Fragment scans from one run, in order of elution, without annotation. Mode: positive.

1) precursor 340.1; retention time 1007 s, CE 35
322.9 100
305.1 17

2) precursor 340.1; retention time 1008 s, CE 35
322.9 100
305.1 17

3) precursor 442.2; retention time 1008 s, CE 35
424.1 100
321.0 4
304.3 5
303.2 7
243.1 50
182.2 8
164.1 3
146.1 5

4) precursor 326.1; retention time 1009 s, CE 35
308.7 54
266.1 2
249.0 100
231.0 4

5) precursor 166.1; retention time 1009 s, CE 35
149.0 5
120.1 100

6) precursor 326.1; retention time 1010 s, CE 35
308.7 60
307.3 3
266.2 2
249.0 100
231.1 5

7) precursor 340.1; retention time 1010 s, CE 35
322.9 100
305.2 17

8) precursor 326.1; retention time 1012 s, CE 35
308.7 58
307.3 3
249.9 2
248.9 100
231.1 4

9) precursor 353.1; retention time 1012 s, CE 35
336.1 4
334.9 100
330.2 4
329.1 13
317.0 8
312.4 3
311.2 12
309.1 8
291.2 2
267.2 19
249.0 33
231.1 18
127.0 2
105.1 4

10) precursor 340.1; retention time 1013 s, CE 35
322.9 100
322.3 12
305.1 18

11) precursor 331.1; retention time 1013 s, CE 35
321.9 5
313.2 8
312.3 3
287.2 100
271.1 46
269.2 9
245.2 22
231.2 8
229.1 10
227.2 61
203.2 3
167.0 3
127.2 3
125.0 3

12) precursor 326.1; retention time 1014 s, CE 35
308.8 60
266.1 2
250.1 2
249.0 100
231.1 4

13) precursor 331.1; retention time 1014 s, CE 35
321.8 4
317.3 2
313.3 6
287.1 100
286.1 2
271.2 47
269.1 5
245.2 23
231.1 8
229.1 9
227.1 56
203.1 3
185.0 3
124.9 3

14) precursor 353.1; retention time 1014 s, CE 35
336.1 7
335.1 100
330.2 6
329.1 23
317.0 8
312.3 3
311.2 18
309.2 11
293.1 3
291.2 2
267.2 30
249.0 20
230.9 10
177.2 3

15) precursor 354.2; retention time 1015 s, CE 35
337.3 38
336.2 100
335.5 51
330.2 34
319.0 70
318.2 22
312.3 22
310.2 15
309.2 17
300.9 98
268.3 19
248.9 37
231.0 27
197.0 18

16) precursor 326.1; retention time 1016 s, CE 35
308.8 60
250.1 2
249.0 100
231.0 4

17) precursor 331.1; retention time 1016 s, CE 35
322.0 6
317.1 3
313.3 11
312.2 3
287.2 100
285.2 3
271.1 42
269.3 8
245.2 26
231.1 6
229.2 9
227.1 57
203.2 3
167.1 4

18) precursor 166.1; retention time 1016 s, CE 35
149.1 4
120.0 100

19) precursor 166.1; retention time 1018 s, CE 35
149.1 5
120.0 100

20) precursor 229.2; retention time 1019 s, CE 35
211.1 3
116.0 100
86.2 6
70.0 3

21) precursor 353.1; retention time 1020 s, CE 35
336.2 8
335.1 100
334.4 15
330.1 3
329.1 13
317.1 29
316.4 5
312.3 3
311.3 8
299.3 4
267.0 4
249.0 37
231.0 3
177.1 8

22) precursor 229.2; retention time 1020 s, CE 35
211.1 2
116.0 100
86.1 6
70.0 3

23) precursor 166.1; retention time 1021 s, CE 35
149.1 4
120.1 100

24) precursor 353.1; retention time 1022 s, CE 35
336.2 11
335.1 100
334.3 24
330.1 6
329.1 23
317.1 35
316.4 7
312.3 5
311.4 12
299.2 5
266.7 6
249.0 38
231.2 4
177.1 14

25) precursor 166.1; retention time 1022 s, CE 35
149.1 5
120.0 100

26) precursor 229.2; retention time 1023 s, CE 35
211.1 2
116.1 100
86.1 5
70.0 3

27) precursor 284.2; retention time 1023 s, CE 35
239.2 100

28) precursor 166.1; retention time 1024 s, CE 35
149.1 6
120.1 100

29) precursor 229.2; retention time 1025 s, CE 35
211.1 3
116.0 100
86.1 6
70.0 3

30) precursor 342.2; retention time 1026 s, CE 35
324.9 100
324.1 27
323.0 8
297.2 3
163.0 85
135.2 3
117.1 17

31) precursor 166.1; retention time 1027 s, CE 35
149.0 4
120.1 100

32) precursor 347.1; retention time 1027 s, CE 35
329.3 7
301.2 100
285.3 23
203.1 13
185.2 20
167.2 2

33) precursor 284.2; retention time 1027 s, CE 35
239.1 100

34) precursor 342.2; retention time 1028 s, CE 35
324.8 100
324.0 18
322.8 2
162.9 89
117.1 20

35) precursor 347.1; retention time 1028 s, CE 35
329.2 7
301.2 100
285.2 25
203.1 14
185.1 19
167.0 2

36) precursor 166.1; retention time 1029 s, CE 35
149.0 5
120.0 100

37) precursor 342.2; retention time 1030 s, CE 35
324.8 100
324.1 17
323.3 3
162.9 92
117.1 19

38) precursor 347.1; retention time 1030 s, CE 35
329.2 5
301.2 100
285.2 27
203.1 13
185.1 22
167.1 3

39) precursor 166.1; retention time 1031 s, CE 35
149.1 5
120.0 100

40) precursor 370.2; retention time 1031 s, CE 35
361.6 20
353.0 82
352.2 82
351.5 44
350.2 100
348.9 28
335.2 27
328.4 19
326.3 19
325.2 36
324.3 34
307.1 34
165.0 45
135.0 24

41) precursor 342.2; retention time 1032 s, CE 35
324.9 97
324.1 33
163.0 100
117.0 22

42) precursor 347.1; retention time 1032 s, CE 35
329.2 6
301.2 100
285.2 25
203.2 11
185.1 19
167.0 3

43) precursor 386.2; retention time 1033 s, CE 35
368.6 32
341.2 6
340.4 3
295.0 100
276.9 9
259.0 31
241.1 4
237.1 29
236.5 6
223.1 4
217.1 4
207.0 3
163.0 11
145.0 3

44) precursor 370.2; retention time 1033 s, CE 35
361.1 48
353.2 76
352.3 100
351.6 31
350.1 83
341.8 24
335.0 29
327.4 21
325.3 34
324.4 27
323.6 17
306.9 20
208.1 16
165.1 17

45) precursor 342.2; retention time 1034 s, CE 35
324.7 100
323.2 6
163.0 74
117.0 16

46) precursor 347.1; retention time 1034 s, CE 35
330.2 3
329.2 10
301.2 100
285.4 27
203.1 12
185.1 20
167.1 3

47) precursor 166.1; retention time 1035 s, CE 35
149.0 5
120.1 100

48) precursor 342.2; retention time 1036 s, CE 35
324.7 100
323.9 8
323.2 17
297.2 3
295.3 2
163.0 74
135.0 4
117.0 17

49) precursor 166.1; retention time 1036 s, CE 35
149.1 4
120.1 100

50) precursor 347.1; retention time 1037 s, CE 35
330.2 25
329.1 34
305.2 2
303.5 2
301.1 100
285.3 22
208.2 6
207.0 3
206.1 4
203.1 11
185.0 16
162.2 4

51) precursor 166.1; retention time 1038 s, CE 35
149.1 6
147.0 2
125.9 25
121.0 9
120.1 100

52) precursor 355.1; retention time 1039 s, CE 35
337.2 100
319.2 2
221.2 5

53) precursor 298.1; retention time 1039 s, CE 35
253.1 9
163.1 6
145.1 2
136.1 100

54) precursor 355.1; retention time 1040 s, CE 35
338.2 14
337.2 100
336.3 10
319.2 2
221.1 5

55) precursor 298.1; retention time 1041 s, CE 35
253.2 4
163.0 5
136.1 100

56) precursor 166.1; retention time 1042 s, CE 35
149.1 5
120.0 100

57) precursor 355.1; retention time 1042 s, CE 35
338.2 15
337.2 100
336.2 11
319.2 2
221.1 5

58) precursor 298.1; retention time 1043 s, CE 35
253.1 3
163.0 6
145.1 2
136.1 100

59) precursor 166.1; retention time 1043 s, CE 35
149.0 3
120.1 100

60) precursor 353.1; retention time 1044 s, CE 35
337.2 100
319.2 2
221.1 5

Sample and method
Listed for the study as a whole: Medicago truncatula, blank sample
Instrument: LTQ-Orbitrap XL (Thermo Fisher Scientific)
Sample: treatment: Unlabeled; tissue: shoot; cultivar: Jemalong A17; organism: Medicago truncatula
Data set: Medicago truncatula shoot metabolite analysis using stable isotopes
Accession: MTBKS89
